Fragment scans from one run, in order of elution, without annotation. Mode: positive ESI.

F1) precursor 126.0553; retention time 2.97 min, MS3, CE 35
|| n || MZ || norm. int. ||
|| 1 || 126.055 || 100 ||
|| 2 || 53.039 || 10 ||
|| 3 || 80.050 || 8 ||
|| 4 || 81.108 || 6 ||
|| 5 || 107.504 || 6 ||
|| 6 || 68.284 || 5 ||
|| 7 || 69.336 || 5 ||

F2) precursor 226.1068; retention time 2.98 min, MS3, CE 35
|| n || MZ || norm. int. ||
|| 1 || 97.841 || 100 ||
|| 2 || 56.174 || 81 ||
|| 3 || 108.241 || 79 ||
|| 4 || 83.250 || 79 ||
|| 5 || 72.245 || 78 ||
|| 6 || 187.939 || 77 ||
|| 7 || 148.027 || 76 ||
|| 8 || 61.666 || 76 ||
|| 9 || 171.343 || 75 ||
|| 10 || 116.909 || 75 ||

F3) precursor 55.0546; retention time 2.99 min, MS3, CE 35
|| n || MZ || norm. int. ||
|| 1 || 52.859 || 100 ||
|| 2 || 52.418 || 99 ||
|| 3 || 51.498 || 88 ||

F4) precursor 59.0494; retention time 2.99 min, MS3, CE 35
|| n || MZ || norm. int. ||
|| 1 || 55.981 || 100 ||
|| 2 || 56.051 || 86 ||
|| 3 || 53.106 || 78 ||

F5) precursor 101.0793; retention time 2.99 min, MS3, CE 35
|| n || MZ || norm. int. ||
|| 1 || 101.081 || 100 ||
|| 2 || 74.080 || 81 ||
|| 3 || 56.904 || 80 ||
|| 4 || 74.065 || 77 ||

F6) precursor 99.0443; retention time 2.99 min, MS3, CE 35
|| n || MZ || norm. int. ||
|| 1 || 65.105 || 100 ||
|| 2 || 94.900 || 100 ||
|| 3 || 97.402 || 96 ||
|| 4 || 99.045 || 96 ||

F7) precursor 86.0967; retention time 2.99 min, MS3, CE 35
|| n || MZ || norm. int. ||
|| 1 || 86.097 || 100 ||
|| 2 || 52.830 || 18 ||

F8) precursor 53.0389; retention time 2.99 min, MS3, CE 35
|| n || MZ || norm. int. ||
|| 1 || 52.335 || 100 ||

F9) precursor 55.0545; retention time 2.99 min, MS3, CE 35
|| n || MZ || norm. int. ||
|| 1 || 52.292 || 100 ||
|| 2 || 50.296 || 99 ||
|| 3 || 50.800 || 95 ||
|| 4 || 50.184 || 89 ||
|| 5 || 53.393 || 87 ||

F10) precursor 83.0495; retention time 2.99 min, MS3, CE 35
|| n || MZ || norm. int. ||
|| 1 || 76.250 || 100 ||

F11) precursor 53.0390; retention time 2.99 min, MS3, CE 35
|| n || MZ || norm. int. ||
|| 1 || 52.265 || 100 ||
|| 2 || 52.436 || 91 ||
|| 3 || 53.103 || 88 ||
|| 4 || 53.424 || 79 ||
|| 5 || 52.109 || 77 ||

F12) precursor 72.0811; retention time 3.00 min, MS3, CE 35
|| n || MZ || norm. int. ||
|| 1 || 72.081 || 100 ||
|| 2 || 70.066 || 18 ||
|| 3 || 57.058 || 16 ||
|| 4 || 56.049 || 14 ||
|| 5 || 55.055 || 8 ||

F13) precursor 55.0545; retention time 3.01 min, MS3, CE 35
|| n || MZ || norm. int. ||
|| 1 || 53.279 || 100 ||

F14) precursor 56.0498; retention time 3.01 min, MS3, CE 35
|| n || MZ || norm. int. ||
|| 1 || 56.050 || 100 ||
|| 2 || 52.209 || 23 ||
|| 3 || 52.245 || 22 ||

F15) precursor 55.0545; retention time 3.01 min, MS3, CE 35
|| n || MZ || norm. int. ||
|| 1 || 53.404 || 100 ||
|| 2 || 51.451 || 83 ||
|| 3 || 52.886 || 79 ||
|| 4 || 50.638 || 77 ||
|| 5 || 50.419 || 72 ||
|| 6 || 52.700 || 71 ||
|| 7 || 51.080 || 70 ||
|| 8 || 51.477 || 69 ||

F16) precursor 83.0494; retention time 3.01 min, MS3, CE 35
|| n || MZ || norm. int. ||
|| 1 || 63.102 || 100 ||
|| 2 || 76.278 || 84 ||
|| 3 || 56.130 || 82 ||
|| 4 || 55.581 || 79 ||
|| 5 || 56.930 || 79 ||
|| 6 || 71.836 || 77 ||
|| 7 || 60.395 || 76 ||
|| 8 || 68.374 || 74 ||
|| 9 || 78.053 || 74 ||
|| 10 || 79.442 || 71 ||

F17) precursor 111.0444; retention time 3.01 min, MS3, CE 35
|| n || MZ || norm. int. ||
|| 1 || 107.992 || 100 ||

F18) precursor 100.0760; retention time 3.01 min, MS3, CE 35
|| n || MZ || norm. int. ||
|| 1 || 100.076 || 100 ||
|| 2 || 56.050 || 55 ||
|| 3 || 82.065 || 12 ||
|| 4 || 55.055 || 8 ||
|| 5 || 63.147 || 3 ||
|| 6 || 57.908 || 3 ||

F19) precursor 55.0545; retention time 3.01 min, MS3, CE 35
|| n || MZ || norm. int. ||
|| 1 || 51.513 || 100 ||

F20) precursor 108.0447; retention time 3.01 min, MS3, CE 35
|| n || MZ || norm. int. ||
|| 1 || 53.039 || 100 ||
|| 2 || 108.045 || 58 ||
|| 3 || 55.018 || 41 ||
|| 4 || 80.050 || 39 ||
|| 5 || 71.567 || 20 ||
|| 6 || 70.922 || 19 ||

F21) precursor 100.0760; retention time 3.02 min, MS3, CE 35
|| n || MZ || norm. int. ||
|| 1 || 100.076 || 100 ||
|| 2 || 56.050 || 47 ||
|| 3 || 82.066 || 10 ||
|| 4 || 55.055 || 8 ||

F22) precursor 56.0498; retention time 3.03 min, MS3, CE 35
|| n || MZ || norm. int. ||
|| 1 || 56.050 || 100 ||

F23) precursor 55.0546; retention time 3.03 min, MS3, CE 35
|| n || MZ || norm. int. ||
|| 1 || 50.006 || 100 ||
|| 2 || 52.818 || 95 ||

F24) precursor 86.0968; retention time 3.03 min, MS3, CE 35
|| n || MZ || norm. int. ||
|| 1 || 75.312 || 100 ||

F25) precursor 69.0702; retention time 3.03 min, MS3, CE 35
|| n || MZ || norm. int. ||
|| 1 || 62.516 || 100 ||
|| 2 || 62.128 || 84 ||
|| 3 || 64.928 || 83 ||
|| 4 || 56.895 || 78 ||
|| 5 || 52.214 || 78 ||
|| 6 || 52.945 || 75 ||
|| 7 || 51.881 || 74 ||
|| 8 || 50.777 || 74 ||
|| 9 || 53.893 || 73 ||
|| 10 || 62.524 || 71 ||

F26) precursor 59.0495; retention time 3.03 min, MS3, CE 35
|| n || MZ || norm. int. ||
|| 1 || 59.185 || 100 ||

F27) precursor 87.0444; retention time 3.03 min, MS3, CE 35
|| n || MZ || norm. int. ||
|| 1 || 50.958 || 100 ||

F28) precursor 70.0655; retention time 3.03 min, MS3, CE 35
|| n || MZ || norm. int. ||
|| 1 || 70.066 || 100 ||
|| 2 || 56.974 || 87 ||
|| 3 || 50.107 || 80 ||
|| 4 || 59.032 || 80 ||

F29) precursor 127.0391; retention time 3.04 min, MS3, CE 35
|| n || MZ || norm. int. ||
|| 1 || 127.039 || 100 ||
|| 2 || 53.039 || 14 ||
|| 3 || 109.029 || 7 ||
|| 4 || 55.018 || 3 ||
|| 5 || 63.593 || 3 ||

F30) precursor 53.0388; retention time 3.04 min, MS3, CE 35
|| n || MZ || norm. int. ||
|| 1 || 51.023 || 100 ||
|| 2 || 53.039 || 76 ||

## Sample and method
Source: Homo sapiens
MS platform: Thermo Fusion Tribrid Orbitrap
Study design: Untargeted metabolomics of human feces was used to find candidate activators of the aryl hydrocarbon receptor produced by gut microbiota. Feces came from people at risk for cardiovascular disease in a crossover feeding trial with defined diets.
Material: feces
Extract: 80% methanol with 0.1% formic acid
Sample: treatment: defined diet; chromatography: Reversed phase; BEH C18 column (2.1 × 100 mm, 1.7 µm particle size; )
Data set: Global profiling for human feces
